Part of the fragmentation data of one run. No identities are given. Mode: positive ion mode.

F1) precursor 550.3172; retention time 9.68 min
115.9604 (100); 117.9626 (55); 425.3432 (48); 396.2156 (42); 402.7034 (40)
426.7564 (40); 299.9275 (39); 250.9291 (38); 185.9492 (36); 246.9223 (36)
441.7573 (36); 113.9620 (35); 517.2570 (35); 411.9984 (34); 420.2196 (34)
434.3841 (33); 460.3250 (33); 115.8887 (33); 376.7051 (33); 186.9412 (32)
498.6870 (32); 210.9200 (31); 411.9459 (31); 342.9407 (30); 404.7669 (30)
447.7510 (30); 474.2642 (30); 524.7345 (30)

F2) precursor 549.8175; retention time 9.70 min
115.9621 (100); 133.9760 (60); 436.3896 (45); 445.7273 (42); 358.7906 (42)
396.3144 (41); 416.2711 (41); 447.7422 (41); 309.9713 (38); 410.2185 (36)
545.9528 (36); 413.7411 (36); 247.9427 (33); 439.7346 (33); 125.0887 (33)
321.9282 (33); 200.9470 (31); 250.9122 (31); 387.8846 (31); 461.7990 (30)
232.9139 (30); 429.9443 (30); 184.9463 (29); 299.9169 (29); 455.7456 (29)
116.9624 (28); 131.9267 (28); 360.8520 (28)

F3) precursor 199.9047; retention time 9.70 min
114.9542 (100); 131.9752 (61); 140.9596 (61); 130.9653 (51); 147.9706 (51)
138.9532 (49); 178.9224 (49); 139.9619 (47); 97.9448 (46); 118.0562 (46)
128.9545 (46); 113.9577 (45); 186.9329 (45); 115.9762 (44); 112.9576 (43)
184.9625 (41); 150.0063 (39); 112.9761 (38); 154.0603 (36); 176.9657 (35)
167.8642 (32); 192.0754 (14); 97.8778 (12)

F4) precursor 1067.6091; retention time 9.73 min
164.9829 (100); 826.7455 (45); 174.9820 (42); 567.3455 (35); 879.6712 (33)
166.9801 (32); 938.1666 (32); 540.8679 (30); 891.2078 (27); 301.1349 (26)
974.7765 (25); 825.6700 (24); 915.5178 (24); 823.2984 (23); 164.1435 (23)
1001.9402 (23); 983.9510 (22); 997.4571 (21); 122.9609 (20); 393.9446 (20)
524.2601 (20); 759.4943 (15); 1003.9167 (13); 773.5896 (11); 538.3898 (9)
852.8607 (9); 922.9581 (9); 984.9314 (9)

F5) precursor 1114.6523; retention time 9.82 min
194.0356 (100); 196.0318 (58); 195.9341 (26); 190.0121 (22); 567.3975 (20)
130.0519 (18); 125.1043 (17); 197.0302 (16); 193.9722 (15); 194.7963 (15)
131.8398 (15); 195.0319 (15); 204.0254 (15); 176.0217 (14); 192.0257 (13)
716.6583 (13); 880.5742 (13); 1014.5828 (13); 193.0226 (12); 374.7873 (12)
935.5771 (12); 771.4374 (12); 845.5930 (12); 854.6049 (10); 944.0398 (10)
875.3316 (10); 149.0207 (8); 262.1169 (8)

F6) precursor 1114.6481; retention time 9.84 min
194.0341 (100); 196.0314 (38); 197.0362 (22); 176.0245 (16); 303.1588 (16)
200.0115 (13); 595.3831 (13); 107.9644 (12); 195.9732 (11); 1032.2708 (11)
452.3148 (10); 1001.9250 (9); 808.2798 (9); 195.0378 (9); 850.6245 (6)
925.4872 (5); 284.0332 (5)

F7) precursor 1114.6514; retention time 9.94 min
194.0342 (100); 176.2040 (24); 954.5502 (24); 193.0807 (20); 593.7910 (20)
178.0210 (17); 129.9022 (17); 789.6140 (17); 119.9843 (16); 196.0311 (16)
321.9352 (16); 851.8376 (16); 784.9789 (15); 943.9611 (15); 176.0217 (15)
202.0177 (14); 724.6565 (14); 105.9717 (13); 843.4934 (13); 816.5504 (10)
878.6911 (10); 113.0332 (2)

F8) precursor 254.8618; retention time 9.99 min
234.9514 (100); 177.9122 (68); 199.9242 (60); 216.9301 (59); 101.9519 (56)
173.9654 (55); 132.9023 (53); 201.9244 (50); 149.9016 (48); 167.9210 (47)
198.9209 (41); 213.9270 (39); 165.8974 (38); 218.8906 (38); 179.9222 (37)
168.9206 (36); 183.9003 (34); 185.9383 (33); 160.9085 (31); 154.0159 (28)
168.0964 (28); 142.1270 (27); 184.8651 (26); 150.9121 (24); 168.0474 (17)

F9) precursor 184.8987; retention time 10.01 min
97.9681 (100); 97.9822 (42); 100.9303 (29); 128.9308 (28); 101.9539 (24)
120.9498 (19); 115.9400 (13)

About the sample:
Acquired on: maXis
Preparation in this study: Compounds diluted from 10 mM DMSO stock to 10 µM in methanol; Kinetex C18 column, 7 min water-acetonitrile gradient with 0.1% formic acid; maXis qTOF, positive ESI, data-dependent MS/MS.
Sample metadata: method: Bruker maXis qTOF, positive ESI, C18 reversed phase LC-MS/MS; run type: standard
Study: NIH Natural Products Library
